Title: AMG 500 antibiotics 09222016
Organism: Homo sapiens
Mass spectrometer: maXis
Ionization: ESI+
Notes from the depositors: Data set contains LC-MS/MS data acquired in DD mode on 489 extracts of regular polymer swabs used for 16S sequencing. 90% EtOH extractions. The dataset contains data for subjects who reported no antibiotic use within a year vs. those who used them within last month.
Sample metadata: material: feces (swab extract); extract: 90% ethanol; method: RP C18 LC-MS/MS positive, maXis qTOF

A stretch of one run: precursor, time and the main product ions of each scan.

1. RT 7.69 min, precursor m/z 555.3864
TOP:
555.387
LOW:
89.058 107.084 119.087 133.086 145.100 472.370 509.380 535.466 552.425

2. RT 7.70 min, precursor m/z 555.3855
TOP:
555.385
LOW:
89.058 109.100 119.086 121.099 133.084 283.177 535.456 536.458 553.419

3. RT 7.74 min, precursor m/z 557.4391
TOP:
557.439
HIGH:
555.388
LOW:
117.089 133.103 311.300 317.324

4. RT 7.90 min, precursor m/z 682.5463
TOP:
339.326
MID:
340.327 682.545
LOW:
89.059 311.294 665.519

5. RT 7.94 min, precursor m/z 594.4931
TOP:
339.325
MID:
311.294 340.329
LOW:
133.086 577.471 594.492

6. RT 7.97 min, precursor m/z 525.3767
TOP:
525.376
LOW:
186.000 284.267 345.355 346.353 462.368 497.361 522.395 522.471 523.399

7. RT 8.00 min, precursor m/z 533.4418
TOP:
339.327
MID:
311.293 340.329
LOW:
133.088 239.149

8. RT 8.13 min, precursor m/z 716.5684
TOP:
264.268
MID:
252.270 265.273 518.492 536.505 537.502 698.558 699.561
LOW:
309.278 311.294

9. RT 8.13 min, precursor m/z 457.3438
TOP:
457.347
MID:
81.073 289.167
LOW:
95.084 118.061 199.125 202.167 283.266 367.338 455.338

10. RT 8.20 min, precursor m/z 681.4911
TOP:
681.491
MID:
353.342 538.513
LOW:
117.089 133.086 283.264 311.294 326.308 339.329 354.347

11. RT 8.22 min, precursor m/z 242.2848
TOP:
242.286
MID:
199.106 220.889

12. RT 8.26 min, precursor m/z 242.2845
TOP:
242.285
MID:
97.103 231.885
LOW:
200.117

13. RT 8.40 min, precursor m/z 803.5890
TOP:
803.587
HIGH:
283.263
LOW:
255.233 284.267 311.297 367.358 368.360 799.631

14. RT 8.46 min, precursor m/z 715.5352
TOP:
715.535
MID:
414.301
LOW:
339.269 367.357 368.361 369.363 415.305 416.309 712.572 713.523

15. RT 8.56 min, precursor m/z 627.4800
TOP:
627.482
MID:
625.468
LOW:
117.090 135.115 147.094 311.291 368.362 369.365 449.399 606.625

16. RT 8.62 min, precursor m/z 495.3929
TOP:
98.983
MID:
116.993 495.400
LOW:
267.175

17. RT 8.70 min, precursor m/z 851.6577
TOP:
851.660
MID:
283.263 848.719
LOW:
284.266 309.278 310.281 311.296 847.635 847.712 849.725

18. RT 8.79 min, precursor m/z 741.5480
TOP:
741.548
HIGH:
283.264 311.295
MID:
284.266 312.297
LOW:
199.168 737.596

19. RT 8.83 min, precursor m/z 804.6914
TOP:
283.262 804.694
MID:
233.178 284.267 309.276 311.292 312.299 622.613 801.598
LOW:
284.293

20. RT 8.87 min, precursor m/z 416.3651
TOP:
416.363
HIGH:
151.075
MID:
152.080 191.106
LOW:
123.080 150.067 177.090 192.109 205.122 414.299

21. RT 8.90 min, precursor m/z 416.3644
TOP:
416.364
HIGH:
151.075
MID:
191.107
LOW:
122.071 123.079 150.066 152.080 177.089 205.123 414.298

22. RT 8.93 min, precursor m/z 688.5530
TOP:
414.300
HIGH:
415.301
MID:
339.269
LOW:
159.118 161.130 163.116 171.115 177.127 199.148 416.309

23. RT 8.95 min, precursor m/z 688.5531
TOP:
414.300
MID:
339.267 415.309
LOW:
135.115 147.118 171.118 217.159 227.181 229.157 258.194

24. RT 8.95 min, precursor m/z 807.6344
TOP:
807.632
MID:
283.264 804.692 805.698
LOW:
81.031 117.091 284.268 309.279 310.279 805.587

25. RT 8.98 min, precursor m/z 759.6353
TOP:
283.263
MID:
255.231 284.266 311.293
LOW:
757.560

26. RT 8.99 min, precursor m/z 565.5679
TOP:
282.280 310.310 565.568
HIGH:
281.295 299.307 327.340
MID:
262.254 283.273 309.324 311.312

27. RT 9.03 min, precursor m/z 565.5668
TOP:
282.280 565.569
HIGH:
299.306 309.327 310.311 327.337
MID:
281.295 283.284 300.311 311.314

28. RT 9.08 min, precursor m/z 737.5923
TOP:
737.591
LOW:
81.028 115.113 117.089 214.155 283.266 311.302 395.384 735.440 735.597

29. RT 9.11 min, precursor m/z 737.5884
TOP:
737.590
LOW:
81.031 87.041 283.260 284.264 309.284 311.302 312.303 481.348 735.475

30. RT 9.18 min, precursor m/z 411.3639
TOP:
411.362
MID:
83.082
LOW:
97.064 109.066 129.068 137.127 163.080 203.180 255.208 327.278

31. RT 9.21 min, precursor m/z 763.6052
TOP:
763.605
LOW:
227.198 255.236 283.264 309.280 310.281 760.595 760.676 761.591 761.659

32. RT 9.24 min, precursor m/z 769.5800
TOP:
769.580
MID:
309.277
LOW:
227.200 255.227 283.260 310.287 311.298 554.400 765.618 766.620

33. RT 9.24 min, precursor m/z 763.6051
TOP:
763.606
MID:
199.167 309.276
LOW:
227.200 255.230 283.267 311.293 759.584 760.591 760.671

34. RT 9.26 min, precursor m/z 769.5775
TOP:
769.579
MID:
309.280
LOW:
310.275 311.295 312.299 392.195 513.301 554.395 765.610 766.621

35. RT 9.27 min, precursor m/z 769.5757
TOP:
769.583
HIGH:
309.279
MID:
311.290
LOW:
200.172 238.064 283.256 310.280 466.275 765.615 766.541

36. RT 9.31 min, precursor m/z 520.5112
TOP:
264.270
MID:
265.273 282.282 520.509
LOW:
83.084 266.282 284.283 501.465

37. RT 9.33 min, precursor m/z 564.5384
TOP:
264.270
MID:
265.276 282.281 528.517 546.528 547.520
LOW:
82.065 252.268 283.258 310.309

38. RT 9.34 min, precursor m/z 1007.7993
TOP:
283.263 311.296
MID:
284.266 312.299
LOW:
285.270 327.295

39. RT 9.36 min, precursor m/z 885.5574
TOP:
607.257 885.555
HIGH:
547.235
MID:
445.205 475.209 548.238 579.258 606.245 608.257 609.269

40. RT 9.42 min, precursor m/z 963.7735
TOP:
283.264 311.296
MID:
284.267 312.297

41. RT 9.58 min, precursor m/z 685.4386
TOP:
685.442
LOW:
270.245 328.094 666.491

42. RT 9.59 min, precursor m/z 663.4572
TOP:
607.395 663.455
HIGH:
327.079 439.205 495.267 551.335 608.398
MID:
251.048 383.139 496.270

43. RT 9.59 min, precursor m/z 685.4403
TOP:
685.439
LOW:
118.070 169.064 311.289 319.174 427.278 440.209 497.276 682.564 683.446

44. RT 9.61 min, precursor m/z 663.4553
TOP:
439.204
HIGH:
327.082 383.141 495.271 607.392 663.453
MID:
251.045 440.210 496.271 551.339

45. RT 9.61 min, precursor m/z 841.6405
TOP:
841.644
LOW:
251.116 255.231 256.233 257.234 283.274 284.261 380.237 473.417 838.706

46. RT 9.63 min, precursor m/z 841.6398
TOP:
841.640
LOW:
177.123 199.093 255.233 256.239 283.264 311.301 821.692 837.707 838.686

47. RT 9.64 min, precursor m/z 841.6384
TOP:
841.641
LOW:
156.102 210.181 252.754 255.225 285.867 837.621 837.691 838.686 839.685

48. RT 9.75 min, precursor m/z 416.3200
TOP:
416.318
HIGH:
341.283
MID:
85.066 95.085 135.118 187.141 189.168 213.177 214.180 323.278

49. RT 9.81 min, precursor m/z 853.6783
TOP:
853.679
LOW:
283.265 311.296 597.436 849.739 850.706

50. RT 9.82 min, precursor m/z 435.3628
TOP:
98.984
MID:
85.100

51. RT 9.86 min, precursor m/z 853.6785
TOP:
853.678
LOW:
283.266 311.297 312.300 849.721 850.729

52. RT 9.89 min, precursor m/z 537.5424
TOP:
282.283
HIGH:
299.305 537.540
MID:
281.296 283.282
LOW:
169.103 300.308 310.315 444.383 535.509

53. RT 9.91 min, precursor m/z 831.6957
TOP:
283.264 311.296
MID:
284.268 312.299
LOW:
313.298

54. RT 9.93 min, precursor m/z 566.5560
TOP:
264.270
MID:
252.269 265.274 282.280 548.540
LOW:
96.080 236.238 518.524 530.536 549.548

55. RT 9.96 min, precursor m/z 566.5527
TOP:
264.270
HIGH:
548.543
MID:
265.273 282.280
LOW:
252.268 283.277 530.526 549.541

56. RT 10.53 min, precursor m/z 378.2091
TOP:
355.192
HIGH:
335.167 356.189
MID:
227.207 333.151 336.163 351.154 353.168 353.189 354.173

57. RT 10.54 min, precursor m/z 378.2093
TOP:
355.192
HIGH:
335.165 353.177
MID:
140.997 187.017 263.072 282.101 334.159 337.189 356.192

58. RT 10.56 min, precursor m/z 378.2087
TOP:
355.194
HIGH:
335.163
MID:
140.998 162.012 179.984 227.203 337.186 353.184 354.180 356.192

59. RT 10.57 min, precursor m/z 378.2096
TOP:
355.189
HIGH:
335.171
MID:
154.978 157.968 200.868 330.813 331.867 336.161 353.180 356.201

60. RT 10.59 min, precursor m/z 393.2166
TOP:
347.188
HIGH:
129.979 149.019 329.176 348.186 365.199
MID:
144.990 213.020 309.145 327.153
